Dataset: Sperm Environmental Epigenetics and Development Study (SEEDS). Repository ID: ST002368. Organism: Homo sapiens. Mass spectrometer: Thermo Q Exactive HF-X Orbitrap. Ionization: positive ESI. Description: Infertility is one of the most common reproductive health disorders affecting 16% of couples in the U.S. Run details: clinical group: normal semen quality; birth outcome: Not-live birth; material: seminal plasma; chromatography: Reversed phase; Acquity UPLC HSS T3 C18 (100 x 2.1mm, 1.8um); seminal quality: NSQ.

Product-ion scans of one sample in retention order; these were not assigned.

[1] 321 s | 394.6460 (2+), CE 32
- 56.2546/199
- 72.0808/801
- 84.0428/237
- 110.0708/1000
- 127.0862/203
- 130.0660/224
- 141.1019/257
- 156.0764/366
- 186.1221/278
- 363.4744/201
- 377.1816/269
- 382.8438/250
- 484.2293/300
- 622.6948/241

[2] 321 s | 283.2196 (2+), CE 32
- 58.0654/102
- 98.5941/145
- 112.1122/203
- 265.7006/167
- 267.0034/110
- 268.9268/213
- 268.9839/182
- 274.2176/186
- 274.7062/866
- 275.2063/162
- 283.2224/776
- 285.0093/1000
- 301.0588/628
- 508.3749/138

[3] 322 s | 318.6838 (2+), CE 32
- 84.0444/136
- 85.0284/275
- 110.0714/492
- 130.0504/217
- 156.0767/213
- 203.6285/351
- 245.1459/93
- 277.1542/90
- 286.1593/419
- 286.6600/169
- 295.1651/1000
- 295.6677/340
- 296.1682/135
- 309.1625/310

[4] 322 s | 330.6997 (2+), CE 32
- 56.0498/215
- 72.0808/813
- 74.0601/937
- 84.0445/521
- 84.0808/441
- 86.0964/347
- 90.0550/755
- 129.1023/1000
- 203.1025/420
- 240.1342/239
- 272.1786/800
- 330.7004/197
- 430.3029/200
- 472.2771/214

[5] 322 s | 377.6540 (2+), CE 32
- 70.0653/1000
- 74.0061/169
- 86.0966/255
- 110.0714/420
- 142.0695/105
- 155.1182/185
- 187.0901/320
- 235.1197/320
- 270.6154/407
- 286.0959/163
- 286.6007/105
- 363.6573/971
- 364.1590/282
- 540.2288/193

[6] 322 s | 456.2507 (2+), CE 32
- 86.0965/343
- 87.0555/80
- 88.0395/112
- 110.0715/538
- 129.1024/144
- 141.1023/84
- 183.1131/87
- 201.1235/1000
- 229.1184/152
- 248.1583/120
- 266.1612/139
- 385.2191/82
- 456.2510/502
- 683.3848/95

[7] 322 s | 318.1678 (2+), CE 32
- 84.0446/84
- 85.0286/115
- 110.0713/299
- 130.0500/92
- 156.0771/107
- 203.6283/204
- 277.1554/52
- 286.1605/280
- 286.6582/101
- 295.1657/596
- 295.6669/199
- 309.1612/172
- 309.6639/53
- 318.1676/1000

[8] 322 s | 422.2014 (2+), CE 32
- 70.0652/932
- 84.0445/202
- 87.0551/239
- 88.0393/170
- 110.0710/108
- 136.0761/476
- 165.0549/395
- 182.0811/1000
- 213.0864/105
- 229.1550/317
- 241.0835/127
- 598.2162/112
- 614.3193/112
- 615.2476/156

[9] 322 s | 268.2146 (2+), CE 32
- 58.0655/233
- 70.0659/99
- 81.0703/179
- 84.0810/301
- 98.0962/131
- 99.0810/168
- 112.1125/504
- 136.0618/168
- 152.2650/111
- 250.6973/384
- 253.8823/121
- 259.7022/548
- 260.2047/199
- 268.2140/1000

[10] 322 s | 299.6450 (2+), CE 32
- 74.0598/206
- 86.0965/142
- 110.0714/654
- 116.0708/281
- 118.0500/179
- 235.1184/135
- 251.1498/271
- 253.1292/122
- 265.0196/174
- 281.0500/1000
- 282.0532/283
- 283.0381/558
- 285.0249/281
- 302.0590/359

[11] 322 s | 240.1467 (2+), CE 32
- 72.0807/400
- 81.0696/767
- 99.0801/474
- 100.0757/351
- 112.1121/436
- 129.1023/1000
- 181.9175/559
- 214.1700/741
- 223.1747/831
- 226.0462/706
- 227.0237/328
- 228.0216/372
- 228.9984/273
- 242.0397/383

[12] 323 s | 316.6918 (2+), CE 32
- 70.0648/243
- 84.0809/536
- 86.0968/312
- 102.0911/1000
- 106.4997/263
- 116.0707/280
- 152.0569/639
- 189.5442/215
- 280.6780/222
- 298.6842/473
- 299.1922/457
- 307.6829/331
- 418.1654/292
- 492.6703/239
